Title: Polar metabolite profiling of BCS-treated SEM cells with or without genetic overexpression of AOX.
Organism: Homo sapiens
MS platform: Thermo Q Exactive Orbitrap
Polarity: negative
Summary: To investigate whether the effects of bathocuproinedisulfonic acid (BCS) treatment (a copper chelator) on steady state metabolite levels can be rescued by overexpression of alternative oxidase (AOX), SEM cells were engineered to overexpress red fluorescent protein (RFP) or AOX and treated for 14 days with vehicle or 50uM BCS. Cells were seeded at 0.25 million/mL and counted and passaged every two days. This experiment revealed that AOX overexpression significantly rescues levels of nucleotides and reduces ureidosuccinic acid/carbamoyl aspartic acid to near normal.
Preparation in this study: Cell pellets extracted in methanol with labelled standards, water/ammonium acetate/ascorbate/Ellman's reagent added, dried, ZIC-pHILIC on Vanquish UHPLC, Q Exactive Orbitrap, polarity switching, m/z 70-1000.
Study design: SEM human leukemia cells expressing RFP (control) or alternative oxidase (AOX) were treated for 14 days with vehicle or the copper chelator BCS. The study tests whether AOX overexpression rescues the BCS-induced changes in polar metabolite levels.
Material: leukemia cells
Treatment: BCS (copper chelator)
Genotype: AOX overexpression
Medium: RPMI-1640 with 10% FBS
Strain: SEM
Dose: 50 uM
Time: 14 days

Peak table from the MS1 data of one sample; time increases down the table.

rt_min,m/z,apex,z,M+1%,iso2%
8.91,136.040,1.8e5,-,-,-
8.91,286.919,1.2e5,-,-,-
8.91,389.053,1.2e5,-,-,-
8.91,478.067,9.1e4,-,-,-
8.91,294.179,8.9e4,-,-,-
8.91,230.979,8.3e4,-,-,-
8.91,371.083,7.4e4,-,-,-
8.91,321.014,7.3e4,-,-,-
8.91,529.084,7.1e4,-,-,-
8.91,223.046,6.9e4,-,-,-
8.91,479.084,6.8e4,-,-,-
8.93,390.036,3.9e5,-,-,-
8.93,433.131,1.1e5,-,-,-
8.93,557.143,8.2e4,-,-,-
8.93,665.122,6.1e4,-,-,-
8.93,105.019,6.8e5,-,-,-
8.93,407.011,3.8e5,-,-,-
8.93,357.027,3.3e5,-,-,-
8.93,409.008,2.5e5,-,-,-
8.93,436.023,2.3e5,-,-,-
8.93,369.004,1.9e5,-,-,-
8.93,389.033,1.8e5,-,-,-
8.93,347.043,1.6e5,-,-,-
8.93,354.996,1.6e5,-,-,-
8.93,520.035,1.5e5,-,-,-
8.93,607.939,1.5e5,-,-,-
8.93,453.013,1.4e5,-,-,-
8.93,327.033,1.2e5,-,-,-
8.93,616.187,1.1e5,-,-,-
8.95,381.110,1.4e5,-,-,-
8.95,358.996,1.1e5,-,-,-
8.95,609.166,6.4e4,-,-,-
8.95,438.022,6.0e4,-,-,-
8.95,506.038,5.8e4,-,-,-
8.96,432.127,7.0e5,-,-,-
8.96,615.183,2.9e5,-,-,-
8.96,337.995,2.7e5,-,-,-
8.96,343.042,2.4e5,-,-,-
8.96,362.051,2.3e5,-,-,-
8.97,571.000,1.4e5,-,-,-
8.97,454.157,1.1e5,-,-,-
8.98,608.160,4.9e5,-,-,-
8.98,664.118,3.8e5,-,-,-
8.98,223.028,3.4e5,-,-,-
8.98,277.943,3.2e5,-,-,-
8.98,286.978,2.8e5,-,-,-
9.00,533.059,1.9e5,-,-,-
9.00,408.005,1.0e5,-,-,-
9.00,499.049,8.0e4,-,-,-
9.00,361.047,1.1e6,-,-,-
9.00,73.029,8.5e5,-,-,-
9.00,271.003,8.0e5,-,-,-
9.00,126.003,7.8e5,-,-,-
9.00,117.008,6.4e5,-,-,-
9.00,350.049,6.0e5,-,-,-
9.00,297.047,4.0e5,-,-,-
9.02,322.021,9.0e5,-,-,-
9.02,302.035,1.0e5,-,-,-
9.02,419.009,8.0e4,-,-,-
9.02,534.077,6.8e4,-,-,-
9.03,174.992,1.3e6,-,-,-
9.03,234.991,9.4e5,-,-,-
9.03,301.042,7.2e5,-,-,-
9.03,437.019,6.9e5,-,-,-
9.03,349.043,4.7e5,-,-,-
9.05,351.102,2.9e5,-,-,-
9.05,351.093,2.5e5,-,-,-
9.05,489.068,1.1e5,-,-,-
9.05,359.089,1.1e5,-,-,-
9.05,157.014,9.3e5,-,-,-
9.05,456.086,4.0e5,-,-,-
9.08,83.014,1.3e6,-,-,-
9.08,175.270,7.3e5,-,-,-
9.08,354.064,3.9e5,-,-,-
9.13,117.008,8.6e5,-,-,-
9.13,522.087,5.7e5,-,-,-
9.13,498.042,4.4e5,-,-,-
9.13,521.997,3.3e5,-,-,-
9.15,386.113,7.0e4,-,-,-
9.15,393.013,9.2e5,-,-,-
9.15,565.037,4.6e5,-,-,-
9.15,523.092,4.0e5,-,-,-
9.18,256.236,5.4e5,-,-,-
9.18,272.089,4.3e5,-,-,-
9.18,325.184,3.4e5,-,-,-
9.20,351.012,2.7e5,-,-,-
9.20,175.966,6.7e5,-,-,-
9.20,549.057,4.5e5,-,-,-
9.20,487.200,4.2e5,-,-,-
9.20,346.041,3.2e5,-,-,-
9.20,577.031,3.2e5,-,-,-
9.22,377.005,9.6e4,-,-,-
9.23,157.014,1.1e6,-,-,-
9.23,346.058,4.0e5,-,-,-
9.23,333.066,3.7e5,-,-,-
9.24,394.017,1.1e5,-,-,-
9.25,536.078,2.8e5,-,-,-
9.27,571.053,3.5e5,-,-,-
9.27,392.063,3.1e5,-,-,-
9.30,170.009,9.1e5,-,-,-
9.30,452.980,2.8e5,-,-,-
9.32,662.103,1.8e5,1,31,-
9.32,540.053,1.3e5,-,-,-
9.32,539.025,1.3e5,-,-,-
9.32,258.985,8.9e4,-,-,-
9.32,260.992,8.6e4,-,-,-
9.32,334.075,9.3e5,-,-,-
9.32,175.056,7.3e5,-,-,-
9.32,154.999,6.9e5,-,-,-
9.32,339.959,4.5e5,-,-,-
9.32,392.036,2.6e5,-,-,-
9.32,559.021,2.5e5,-,-,-
9.35,389.013,7.9e5,-,-,-
9.35,557.058,2.2e5,-,-,-
9.37,563.987,6.2e4,-,-,-
9.37,535.074,4.6e5,-,-,-
9.39,570.999,5.3e5,1,24,-
9.39,550.059,1.6e5,-,-,-
9.39,541.022,1.3e5,-,-,-
9.39,308.980,9.9e4,-,-,-
9.39,529.085,9.1e4,-,-,-
9.39,381.026,6.3e4,-,-,-
9.40,364.991,1.0e6,1,12,-
9.40,257.981,7.4e5,-,-,-
9.40,131.046,5.9e5,-,-,-
9.40,211.002,4.4e5,-,-,-
9.40,501.216,2.2e5,1,10,-
9.40,551.068,2.0e5,-,-,-
9.40,426.936,1.8e5,-,-,-
9.42,175.044,5.7e5,-,-,-
9.42,136.033,3.7e5,-,-,-
9.42,321.046,2.1e5,-,-,-
9.42,277.144,2.0e5,-,-,-
9.42,543.059,2.0e5,-,-,-
9.42,230.980,1.7e5,-,-,-
9.42,362.051,1.5e5,-,-,-
9.42,542.063,1.5e5,-,-,-
9.45,396.960,1.3e6,1,19,-
9.45,277.056,7.2e5,-,-,-
9.45,386.066,5.9e5,-,-,-
9.45,390.036,5.3e5,-,-,-
9.45,174.998,4.2e5,-,-,-
9.45,248.973,3.5e5,-,-,-
9.45,349.041,2.7e5,-,-,-
9.45,392.036,2.2e5,-,-,-
9.45,275.013,1.9e5,-,-,-
9.45,122.025,1.8e5,-,-,-
9.45,460.077,1.4e5,-,-,-
9.45,407.064,1.4e5,-,-,-
9.45,259.985,1.2e5,-,-,-
9.45,366.988,1.1e5,-,-,-
9.45,575.033,1.1e5,1,27,-
9.47,188.056,7.2e5,-,-,-
9.47,201.021,4.2e5,-,-,-
9.47,161.046,3.2e5,-,-,-
9.47,139.023,3.0e5,-,-,-
9.47,197.006,3.0e5,-,-,-
9.47,327.033,2.2e5,-,-,-
9.47,353.009,2.1e5,1,8,-
9.47,208.986,1.8e5,-,-,-
9.47,408.006,1.8e5,-,-,-
9.47,461.074,1.4e5,1,15,-
9.47,135.971,1.3e5,-,-,-
9.47,627.984,1.1e5,1,10,-
9.47,595.011,1.1e5,-,-,-
9.47,507.079,1.0e5,-,-,-
9.47,233.030,8.5e4,-,-,-
9.47,322.980,8.1e4,-,-,-
9.47,289.029,7.6e4,-,-,-
9.47,563.949,7.3e4,-,-,-
9.47,273.092,7.0e4,-,-,-
9.49,392.052,6.2e5,-,-,-
9.49,254.991,3.0e5,-,-,-
9.49,361.022,2.5e5,-,-,-
9.49,409.008,1.7e5,-,-,-
9.49,682.132,1.6e5,-,-,-
9.50,332.076,4.7e5,-,-,-
9.50,408.060,4.6e5,-,-,-
9.50,305.051,3.6e5,-,-,-
9.50,190.036,3.2e5,-,-,-
9.50,278.998,2.5e5,1,6,-
9.50,175.091,2.5e5,-,-,-
9.50,149.046,2.3e5,-,-,-
9.50,389.034,1.8e5,-,-,-
9.50,347.043,1.5e5,-,-,-
9.50,387.067,1.4e5,-,-,-
9.50,130.014,1.3e5,-,-,-
9.50,137.036,1.3e5,-,-,-
9.50,453.014,9.5e4,-,-,-
9.50,418.980,9.5e4,-,-,-
9.50,505.063,9.4e4,-,-,-
9.50,545.081,8.0e4,-,-,-
9.50,249.061,7.8e4,-,-,-
9.50,315.012,6.4e4,-,-,-
9.50,345.059,6.3e4,-,-,-
9.50,231.062,6.2e4,-,-,-
9.52,88.004,3.7e5,-,-,-
9.52,589.025,1.9e5,-,-,-
9.52,169.016,1.4e5,-,-,-
9.52,471.025,1.3e5,-,-,-
